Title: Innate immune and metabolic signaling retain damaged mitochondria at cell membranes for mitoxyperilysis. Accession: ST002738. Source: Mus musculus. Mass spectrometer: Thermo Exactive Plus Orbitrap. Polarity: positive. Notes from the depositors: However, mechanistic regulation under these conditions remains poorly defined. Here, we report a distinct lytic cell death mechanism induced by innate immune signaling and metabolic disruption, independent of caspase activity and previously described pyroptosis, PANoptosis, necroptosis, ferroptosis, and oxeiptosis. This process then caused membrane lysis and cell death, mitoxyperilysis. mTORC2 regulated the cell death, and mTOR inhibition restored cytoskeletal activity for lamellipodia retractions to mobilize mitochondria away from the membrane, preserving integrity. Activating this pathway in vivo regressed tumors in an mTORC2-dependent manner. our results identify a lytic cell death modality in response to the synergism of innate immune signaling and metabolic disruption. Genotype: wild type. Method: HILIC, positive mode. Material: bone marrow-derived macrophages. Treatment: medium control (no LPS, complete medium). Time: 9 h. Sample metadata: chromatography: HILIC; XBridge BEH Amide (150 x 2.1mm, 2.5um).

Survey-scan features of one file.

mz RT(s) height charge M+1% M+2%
885.021 1111 1.1e6 - - -
748.987 1111 6.9e5 1 51 -
474.466 1111 2.6e5 - - -
844.937 1111 2.3e5 - - -
761.515 1114 2.2e6 - - -
666.985 1114 8.3e5 - - -
707.986 1114 7.0e5 2 44 -
789.989 1114 6.9e5 1 35 -
830.991 1114 4.9e5 - - -
759.977 1114 4.6e5 - - -
656.965 1114 3.4e5 - - -
877.009 1114 3.2e5 - - -
499.983 1114 3.2e5 - - -
528.053 1114 2.7e5 - - -
749.489 1114 2.6e5 2 136 -
447.019 1114 2.5e5 - - -
584.983 1116 1.7e6 - - -
595.974 1116 1.2e6 - - -
513.127 1116 4.4e5 - - -
844.520 1116 4.2e5 - - -
690.991 1116 3.1e5 - - -
84.124 1116 3.0e5 - - -
754.006 1116 3.0e5 - - -
820.970 1116 2.7e5 - - -
719.478 1116 2.2e5 - - -
738.967 1116 2.2e5 - - -
582.994 1118 1.3e6 1 19 -
91.622 1118 9.3e5 - - -
795.007 1118 3.9e5 - - -
268.950 1118 3.3e5 - - -
800.979 1118 2.7e5 - - -
872.493 1118 2.6e5 - - -
513.971 1118 2.3e5 - - -
186.929 1118 2.3e5 - - -
326.982 1118 2.2e5 - - -
763.019 1120 3.0e6 1 16 -
636.974 1120 8.2e5 2 40 -
608.990 1120 3.2e5 - - -
90.639 1120 2.8e5 - - -
280.962 1120 2.6e5 - - -
123.003 1120 2.4e5 - - -
836.009 1120 2.3e5 2 99 -
740.117 1120 2.2e5 - - -
346.040 1123 1.3e6 - - -
513.013 1123 1.1e6 - - -
747.000 1123 9.5e5 - - -
491.031 1123 7.9e5 - - -
269.113 1123 7.8e5 - - -
677.017 1123 6.7e5 - - -
368.022 1123 6.7e5 - - -
677.975 1123 6.5e5 2 46 -
846.024 1123 5.3e5 - - -
678.014 1123 5.1e5 - - -
718.977 1123 4.9e5 - - -
667.487 1123 3.8e5 2 54 -
831.492 1123 3.7e5 - - -
730.006 1123 3.3e5 - - -
372.147 1123 2.6e5 - - -
454.151 1123 2.4e5 - - -
529.023 1123 2.3e5 - - -
666.001 1123 2.3e5 - - -
473.922 1123 2.3e5 - - -
841.979 1123 2.2e5 - - -
774.993 1123 2.2e5 - - -
576.112 1123 2.2e5 - - -
829.002 1125 8.1e5 1 12 -
625.983 1125 7.5e5 2 58 -
585.484 1125 5.0e5 - - -
554.972 1125 4.3e5 - - -
187.063 1125 3.0e5 - - -
866.978 1125 2.9e5 - - -
610.054 1125 2.8e5 - - -
84.124 1125 2.8e5 - - -
658.115 1125 2.5e5 - - -
417.980 1125 2.5e5 - - -
60.045 1127 1.2e6 - - -
572.965 1127 8.8e5 - - -
596.475 1127 4.7e5 - - -
502.980 1127 2.6e5 - - -
455.312 1127 2.2e5 - - -
336.985 1129 8.6e5 - - -
410.957 1129 3.9e5 - - -
329.032 1129 3.9e5 - - -
307.051 1129 3.6e5 - - -
649.992 1129 3.5e5 - - -
285.069 1129 3.4e5 - - -
637.928 1129 2.8e5 - - -
255.174 1129 2.2e5 - - -
736.972 1132 5.4e5 - - -
91.622 1132 5.2e5 - - -
299.008 1132 3.4e5 - - -
419.992 1132 3.0e5 - - -
585.984 1132 2.4e5 - - -
494.110 1134 3.1e5 - - -
353.005 1136 2.1e6 - - -
365.142 1136 1.5e6 - - -
715.135 1136 1.1e6 1 26 -
543.982 1136 1.0e6 2 37 -
364.120 1136 8.2e5 - - -
293.035 1136 8.0e5 - - -
